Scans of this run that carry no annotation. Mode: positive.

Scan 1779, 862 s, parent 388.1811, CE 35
208.8376 100
324.8698 66
369.7040 62
370.7642 33
326.0433 25
341.8861 23
162.8855 14
344.3387 13
378.9945 11
306.3196 9
300.9062 7
300.2823 7
289.2182 6
311.2316 5
256.0753 4
182.1871 4
314.2666 3
275.1267 3
299.2278 3
285.1973 3
225.1185 3
202.8062 3

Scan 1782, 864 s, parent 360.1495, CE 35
324.9494 100
324.2940 57
270.2029 26
340.8121 24
198.0460 21
314.1710 18
258.7307 17
297.2952 17
105.9728 13
316.1924 12
306.9835 12
297.9065 11
163.0653 11
315.3342 10
286.0399 8
350.8478 8
262.9732 7
338.8737 7
151.0667 7
231.0621 6
225.9749 6
191.1822 6

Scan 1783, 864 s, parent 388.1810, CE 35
325.1293 100
208.8990 76
369.7394 66
371.2498 30
341.7228 15
326.2769 14
287.9759 13
329.3287 10
180.0486 10
311.0732 8
289.9991 8
255.2901 8
351.2326 7
296.0494 7
313.9979 7
331.3482 7
208.0337 6
145.0286 6
163.1133 6
312.2343 6
238.2668 6
342.3708 5

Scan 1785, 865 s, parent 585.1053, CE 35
456.2307 100
493.2221 51
382.0749 49
457.2759 33
450.0980 29
381.2755 24
567.4258 23
410.1096 22
568.5422 22
523.9210 21
423.2647 21
424.2234 21
495.2885 18
425.3348 14
437.3816 14
243.2481 13
451.9771 11
385.1421 11
320.2926 10
402.9561 9
313.0845 7
185.2234 4

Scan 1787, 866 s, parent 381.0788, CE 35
219.0277 100
200.9967 61
220.0715 37
320.1485 34
202.0218 32
364.1207 26
291.8693 21
253.0095 15
354.3633 13
346.2002 10
363.2019 8
265.9391 8
319.0632 6
247.0217 6
235.0323 5
260.1407 5
290.7792 5
221.0868 5
178.9577 5
283.8913 4
266.8826 3
353.4368 3

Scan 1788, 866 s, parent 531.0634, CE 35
397.0346 100
306.9888 26
277.0622 18
369.0417 14
336.9885 8
308.9538 8
351.0682 5
512.9871 4
289.0796 3
248.9389 2
379.0497 1
502.5357 1

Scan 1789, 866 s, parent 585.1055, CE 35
456.2988 100
567.3478 67
381.3240 45
568.2087 45
452.0912 24
549.1581 24
409.2899 23
493.2591 18
303.0494 17
465.1813 14
550.4930 13
504.8648 12
518.5225 11
351.1910 11
422.7902 11
510.1277 11
439.2919 10
222.1989 9
527.0652 9
423.8489 8
457.1003 7
275.1876 7

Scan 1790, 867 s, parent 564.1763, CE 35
429.9533 100
466.0641 54
545.6912 45
359.6941 41
546.4630 41
325.2667 37
383.1880 22
489.8867 20
312.8624 19
371.2839 17
535.4286 16
432.4334 14
452.9106 14
340.9752 14
352.8961 14
419.3047 14
360.4033 13
319.2261 13
401.6910 13
435.4376 12
361.4244 11
328.6840 11

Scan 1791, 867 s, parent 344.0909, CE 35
326.1074 100
269.1271 41
225.1544 4
298.2185 3
280.1877 2
287.1554 1
197.0877 1
327.0585 1

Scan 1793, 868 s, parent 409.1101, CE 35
391.0100 100
307.1820 51
263.0587 29
363.0792 27
390.2737 23
321.0976 23
261.0439 22
291.1501 19
317.0257 19
373.2140 16
216.9100 15
272.9123 15
362.2491 14
130.1576 12
348.9559 12
364.8972 10
280.3156 9
347.1490 9
303.2087 9
380.9093 8
289.2229 8
284.9449 7

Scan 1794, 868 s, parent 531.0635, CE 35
396.9785 100
306.8665 26
277.0387 23
369.0761 21
336.8288 10
351.1503 7
309.0643 5
289.0209 3
512.9510 3
249.0118 2

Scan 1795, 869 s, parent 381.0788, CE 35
219.0668 100
201.0076 100
364.1573 95
320.0939 39
219.9827 29
292.0918 17
202.0141 16
340.9663 15
291.1388 9
363.0386 8
321.8264 7
306.9698 6
280.1811 6
252.9908 5
375.8479 5
308.8419 4
297.2430 4
261.0431 4
251.2920 4
255.2160 4
247.1104 3
336.0594 3

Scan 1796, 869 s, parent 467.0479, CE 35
375.0850 100
448.9889 75
405.0838 27
431.0196 20
337.0224 7
387.1868 3
305.0209 2
420.8988 2
291.1251 2
333.2449 2
423.3531 1
362.2287 1
393.2040 1
268.9262 1

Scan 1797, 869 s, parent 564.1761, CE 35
429.0159 100
545.9920 97
452.2332 93
547.4687 83
466.1041 80
325.3359 77
361.3124 74
453.1110 73
545.1113 73
388.1424 70
459.1092 60
360.2985 60
341.1676 58
502.4494 57
233.1992 54
430.3455 53
461.3319 48
427.3033 47
309.2290 45
369.1220 43
383.8976 38
349.1539 37

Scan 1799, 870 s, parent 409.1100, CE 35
390.9784 100
260.9743 32
321.0314 25
363.1657 21
263.0466 19
317.2150 12
248.9158 12
318.9766 12
349.0914 12
272.9312 11
373.0018 10
291.1633 9
336.9730 8
307.0729 7
331.0610 6
311.0193 6
281.0342 6
284.9233 5
187.0307 4
364.1262 4
381.0991 4
288.7941 4

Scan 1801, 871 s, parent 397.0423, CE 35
378.9666 100
307.0472 93
335.0480 69
262.8989 66
249.0065 51
351.1023 48
280.9009 48
260.9727 47
218.1018 17
272.9663 14
199.9922 14
309.0024 13
289.0154 11
333.0024 6
360.9723 5
315.0074 5
293.1648 4
216.9621 3
337.1538 3
279.1346 3
291.0461 3
284.9321 2

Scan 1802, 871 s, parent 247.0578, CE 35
229.1105 100
201.1005 37
117.0737 10
172.9648 4
176.9988 4
206.1192 3
84.0220 2
219.1725 2
183.9908 2
191.0790 1
157.9620 1
185.1157 1
130.0560 1
216.9727 1
174.9165 1
156.1642 1
187.0513 1
133.9403 1
155.1166 1
182.1240 1
230.1591 1

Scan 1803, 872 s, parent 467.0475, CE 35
375.0245 100
449.0601 81
405.1236 22
431.1087 15
387.0686 5
337.0717 4
318.9576 3
256.9972 2
420.8145 2
343.1207 1
376.9702 1
331.0605 1
386.1075 1

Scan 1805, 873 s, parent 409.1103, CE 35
390.9029 100
320.9673 30
363.0037 26
262.9590 21
260.9322 19
319.1009 13
337.0546 13
291.0847 9
273.1056 7
303.0521 7
296.6751 6
249.0743 6
349.1915 6
275.1403 5
212.9439 5
304.2921 5
391.6746 4
345.1634 4
186.9024 4
305.0481 4
377.0874 4
285.0420 4

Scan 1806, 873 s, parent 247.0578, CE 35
229.0817 100
201.0885 33
116.9904 8
172.9039 7
133.0473 3
211.1366 3
202.9441 3
230.1826 2
177.1153 2
144.8810 2
211.8622 2
189.1209 2
113.0056 2
185.9994 2
187.1344 2
223.2267 2
191.0803 1
217.1235 1
190.0833 1
181.0888 1

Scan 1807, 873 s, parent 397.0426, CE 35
306.9608 100
379.0111 86
335.0999 71
263.0098 60
350.9703 57
248.9520 50
261.0209 50
281.0373 33
218.1293 10
200.1180 8
309.1240 8
272.9610 8
361.0701 7
289.0881 6
332.9492 4
234.8077 4
290.9289 3
278.9532 3
360.4198 3
314.9090 2
216.9380 2
245.0439 2

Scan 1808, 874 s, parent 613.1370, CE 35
409.2134 100
484.1819 56
405.1604 38
436.9349 36
479.0054 31
451.1089 19
567.2541 18
355.0823 17
595.2438 16
430.8893 15
242.9942 14
369.2330 14
510.7267 13
521.1397 11
277.1385 8
443.3680 7
551.2375 6
396.8593 6
362.8250 6
415.2806 6
390.3379 6
230.9266 5

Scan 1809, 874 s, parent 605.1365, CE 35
397.1425 100
586.8851 7
471.1524 7
307.0345 4
442.9533 3
378.9431 2
281.1295 1
498.5518 1
587.5783 1

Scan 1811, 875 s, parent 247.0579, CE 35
228.9026 100
201.1391 29
117.0046 6
186.9818 4
210.1158 3
147.0003 2
198.9839 2
83.9465 2
204.9291 2
189.0318 2
148.0466 2
167.1412 1
129.8271 1
173.0436 1
124.9041 1
219.1765 1
121.0287 1
229.9563 1
150.8141 1
206.9641 1

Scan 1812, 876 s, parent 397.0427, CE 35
306.8726 100
378.9499 84
335.0361 62
262.9409 56
351.0541 50
280.9503 42
261.0456 40
248.9917 38
272.9891 10
360.7908 8
309.0775 8
289.1154 6
218.1445 6
333.0477 4
200.1552 3
293.1552 3
290.9618 3
277.0609 3
315.1365 3
235.0089 2
304.9826 2
278.9696 2

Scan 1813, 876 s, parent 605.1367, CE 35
397.1314 100
471.1895 9
586.9928 3
443.1758 2
281.0422 1

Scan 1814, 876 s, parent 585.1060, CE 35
456.1910 100
380.9816 70
480.3421 59
567.3144 59
377.0861 39
562.3820 34
404.3361 32
493.2129 29
451.2300 28
505.5406 27
521.0129 27
408.7664 22
303.0109 20
240.9933 19
329.3168 19
531.8822 15
283.2181 14
510.1760 14
549.6400 14
405.0807 14
487.0707 13
397.0179 12

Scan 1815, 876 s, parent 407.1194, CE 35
302.3299 100
389.2068 61
303.1667 52
371.4315 18
227.0495 17
343.2447 17
286.0894 15
374.6680 15
199.1472 15
363.3236 13
245.0590 11
334.1209 9
180.2045 9
243.0347 8
256.9659 8
316.7009 8
278.8393 8
213.2589 7
312.2476 7
331.0033 6
232.8508 6
217.0857 6

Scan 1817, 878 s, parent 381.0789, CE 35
219.0097 100
201.0040 87
362.9786 73
319.0565 30
251.0993 18
291.0164 12
345.0884 9
305.1578 5
334.9593 4
261.0694 4
179.0914 3
336.0901 3
358.0849 3
290.1013 3
232.9736 3
334.0137 2
235.1217 2
202.1120 2
311.9921 2
252.1150 2
292.0201 1
190.0258 1

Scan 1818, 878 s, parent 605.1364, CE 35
397.0380 100
471.1598 4
587.2565 2
443.0572 2
586.5275 1
379.3066 1
335.1076 1

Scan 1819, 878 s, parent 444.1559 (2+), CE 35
398.1682 100
293.1838 22
279.9852 14
341.0207 13
425.5357 13
295.8896 12
327.3199 12
372.3593 12
340.2593 11
354.2656 9
320.2737 8
408.9265 8
269.9737 8
367.3855 8
296.8883 8
369.2619 8
218.1493 8
356.8085 8
175.3770 8
152.1762 7
287.3271 7
352.4053 7

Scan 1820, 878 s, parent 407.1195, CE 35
303.0511 100
389.1296 10
215.1743 10
326.1266 8
388.4471 7
363.2137 6
361.3285 5
296.0596 5
303.8770 5
286.0674 4
231.0822 3
332.7802 3
272.0118 3
301.1144 3
245.0316 3
322.0552 3
227.0445 3
273.9802 3
323.1542 3
236.1878 2
375.1020 2
185.1566 2

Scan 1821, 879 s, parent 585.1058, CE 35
567.1702 100
381.1712 76
456.3302 73
377.1117 63
566.2171 60
451.0010 52
480.0789 49
423.1984 44
493.2233 40
549.3445 37
539.9909 30
409.0386 26
452.4418 25
363.3074 24
510.1667 21
380.3556 19
525.2534 19
331.1375 17
413.9809 16
404.7160 16
539.2397 15
290.1077 14

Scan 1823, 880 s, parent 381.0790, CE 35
219.0315 100
200.9751 80
363.0040 68
251.0870 19
319.0703 17
344.9804 14
247.1310 6
334.0597 5
335.9986 5
252.0998 4
291.1102 4
277.0978 3
305.1710 3
261.1674 2
292.9868 2
178.9921 2
264.8425 2
337.2724 2
244.0343 2
364.4192 2
237.1802 1
202.0954 1

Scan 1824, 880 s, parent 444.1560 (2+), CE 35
293.2694 100
398.1573 90
426.1867 71
322.0577 64
190.0844 38
326.2802 38
318.1813 36
340.1880 36
383.6886 36
310.0772 33
296.0335 29
236.1087 27
410.2539 27
357.1907 25
221.0931 25
272.4231 25
327.2844 23
309.3159 21
393.1601 21
425.0042 21
354.3815 21
273.2269 20

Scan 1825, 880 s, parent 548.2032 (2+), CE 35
309.4111 100
362.3018 86
503.2863 31
530.3923 18
371.0071 12
430.3173 10
489.0153 9
529.3019 9
344.4546 8
376.1401 8
528.3751 8
241.1576 6
448.3523 6
281.1136 6
365.1456 6
886.5911 5
326.0300 5
298.2935 4

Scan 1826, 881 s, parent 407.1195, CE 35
303.0259 100
389.1825 40
325.9371 29
361.0416 22
319.0057 16
286.2048 15
226.9784 12
253.1834 10
323.2044 8
387.8845 6
261.1488 5
265.2499 4
387.2423 4
379.2070 4
287.9197 4
309.3570 4
398.1466 4
173.0861 4
341.0142 4
340.2557 4
272.9214 3
335.0446 3

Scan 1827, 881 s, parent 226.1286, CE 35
208.7788 100
162.9168 10
180.0986 2
190.9271 2

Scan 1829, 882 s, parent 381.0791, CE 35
219.0162 100
201.0409 87
363.0613 59
251.1349 24
345.1716 10
291.0474 9
179.0623 7
319.1771 6
336.0934 6
335.1690 4
337.0623 4
232.9120 3
247.0555 2
244.8005 2
321.0913 2
288.9738 2
185.8720 1
289.8875 1
275.1653 1
293.1053 1
252.2641 1
305.2828 1

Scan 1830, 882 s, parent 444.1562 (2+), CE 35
340.1290 100
296.1515 63
398.1319 37
426.2812 27
293.1948 22
298.0192 19
171.1095 19
407.5006 19
295.0886 18
363.2858 15
408.6690 15
399.1501 14
288.4054 13
190.9908 12
382.6825 11
228.1564 10

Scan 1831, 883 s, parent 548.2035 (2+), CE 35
309.4826 100
362.1143 94
376.3404 78
450.1632 48
529.5833 30
385.9056 30
503.5635 29
310.4074 26
530.3542 25
363.1991 25
415.1993 19
280.0903 15
512.3835 15
177.1529 15
355.2181 13
364.9416 13
296.6608 13
395.3724 13
227.2401 11
401.3882 11
297.6545 9
421.7175 9

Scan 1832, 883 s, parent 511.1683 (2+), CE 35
493.1675 100
406.8834 77
480.3860 68
335.2240 49
377.2150 45
349.5796 39
307.3064 39
336.7185 39
466.3936 37
331.2622 36
210.9120 30
464.9493 26
397.2569 23
245.0203 23
594.6910 23

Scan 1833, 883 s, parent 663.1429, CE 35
455.1267 100
321.0821 7
501.1849 4
437.0717 3
432.9350 2
441.0382 1
617.2859 1

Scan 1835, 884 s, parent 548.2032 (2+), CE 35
362.3491 100
309.4442 77
538.9693 36
503.1907 25
530.2339 25
443.9697 22
352.8814 17
443.0718 17
358.3326 16
433.4914 15
466.7034 15
467.5930 13
288.0831 13
296.4035 12
427.0583 12
504.6790 8
529.0523 8
244.9285 8
402.2477 8
327.3550 7
377.2342 7
232.1096 7

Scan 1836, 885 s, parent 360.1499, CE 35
341.3616 100
324.8282 82
342.3766 60
343.1319 25
198.0894 9
272.1315 6
162.1383 6
270.1025 6
144.8806 5
106.1042 5
180.0600 3
211.8451 3
303.3738 3
135.9949 2
204.0102 2
313.6821 2
250.0838 2
306.9233 2
226.0944 2
172.2048 2
276.0039 2
328.3963 2

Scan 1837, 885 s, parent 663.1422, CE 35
455.0277 100
437.1058 8
418.9802 2
501.3076 2
287.0522 1

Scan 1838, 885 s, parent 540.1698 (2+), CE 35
364.4418 100
271.1801 86
450.0760 80
737.3101 73
409.2854 72
522.4442 65
327.3345 44

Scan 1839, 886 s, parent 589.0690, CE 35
426.9966 100
409.0840 64
397.0734 23
366.9147 23
306.9652 23
391.1130 12
276.9938 11
336.9072 8
571.1418 6
318.9827 4
544.2277 4
372.9965 2
288.9906 2
303.1045 2
570.4855 1
381.1598 1
425.2526 1
198.9488 1
499.1014 1
545.1516 1

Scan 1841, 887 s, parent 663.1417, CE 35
455.2433 100
437.0860 7
321.1647 2
453.2734 1
471.2366 1

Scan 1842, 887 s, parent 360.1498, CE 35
324.9231 100
342.9868 89
342.3144 51
288.9843 20
297.3729 13
299.9799 9
245.2947 9
284.2339 9
270.0714 8
276.3415 8
307.0020 7
338.2326 7
271.1900 5
106.0018 5
148.0758 5
198.1066 5
257.9726 4
180.0275 4
277.0651 3
185.1362 3
226.9434 3
295.1250 3

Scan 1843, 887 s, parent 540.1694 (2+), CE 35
478.5054 100
522.1448 76
442.1910 55
449.8800 55
406.2079 45
419.1529 36

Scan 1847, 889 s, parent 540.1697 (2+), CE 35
423.1171 100
349.0885 95
427.4459 51

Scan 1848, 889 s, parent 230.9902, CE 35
213.0521 100
183.9347 66
185.0522 46
211.9933 32
216.1008 28
167.8788 26
143.1260 21
113.9064 14
195.0088 11
69.9278 10
70.9770 9
171.1705 8
199.0683 8
142.0018 8
127.9229 6
189.9887 6
214.2611 6
201.1448 6
186.1715 5
140.1208 5
123.0430 5
187.1701 4

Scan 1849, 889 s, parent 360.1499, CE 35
342.8376 100
324.9889 82
324.0945 13
303.0710 7
316.2239 6
330.1277 6
256.0228 6
299.9486 5
314.2783 5
127.0546 4
302.0916 4
307.3354 4
210.9953 3
246.0866 3
198.0204 3
335.8687 3
282.9524 3

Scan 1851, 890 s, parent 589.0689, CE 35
427.0101 100
409.0266 65
397.0207 24
366.9685 22
306.9285 20
391.0952 13
277.0673 10
336.9182 10
571.0981 6
319.0712 4
372.9695 3
544.1716 3
288.9763 2
354.8622 1
303.0141 1
379.0533 1
343.0280 1
381.1544 1

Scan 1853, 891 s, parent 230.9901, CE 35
213.0654 100
183.9371 63
167.9645 53
141.9771 45
143.1138 26
185.0985 25
212.1532 25
114.9453 14
171.0156 9
170.1256 8
202.8336 6
161.1105 6
202.0229 6
169.0445 5
174.9332 5
187.1423 5
206.8844 5
144.0706 4
185.9854 4

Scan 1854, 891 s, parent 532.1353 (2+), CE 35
514.3340 100
282.3453 73
476.4128 49
416.0669 45
469.4581 42
400.3627 35
384.2020 31

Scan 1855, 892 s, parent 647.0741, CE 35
439.1263 100
455.1753 55
438.2567 8
421.1091 7
454.2509 5
437.0888 4
542.2819 2
420.5052 1

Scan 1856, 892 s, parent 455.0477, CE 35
437.0308 100
349.1570 15
419.1781 11
393.1414 7
351.1362 4
319.0848 3
320.9883 3
307.0776 3
263.0439 2
409.1469 2
366.9512 2
391.0923 1

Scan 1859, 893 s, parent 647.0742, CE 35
439.0463 100
455.2222 42
420.8943 7
437.1406 3

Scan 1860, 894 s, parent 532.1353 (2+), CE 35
514.5372 100
340.1592 39
444.9839 34
460.6244 32
264.3414 29
282.0885 29

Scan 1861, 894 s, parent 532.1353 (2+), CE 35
282.4618 100
514.2299 58
515.1946 53
353.2043 43
364.9303 36
474.4542 33
347.1788 31
371.1548 30
486.2621 28
346.2196 25
308.1078 25
420.4590 23

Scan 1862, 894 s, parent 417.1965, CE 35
399.1848 100
371.2914 22
372.9704 19
396.6996 18
231.1042 12
283.2322 11
381.3127 10
261.1676 9
290.3168 8
133.0993 7
305.3580 6
239.1450 6
267.0578 6
334.1650 5
354.8373 5
310.0536 5
219.2140 5
321.0367 4
327.3755 4
259.1730 4

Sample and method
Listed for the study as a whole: Petroselinum crispum, blank sample
Instrument: LTQ-FT (Thermo Fisher Scientific)
Sample: tissue: shoot; organism: Petroselinum crispum; cultivar: Paramount; treatment: cultivation shelf grown
Title: LC-MS analysis of parsley
Accession: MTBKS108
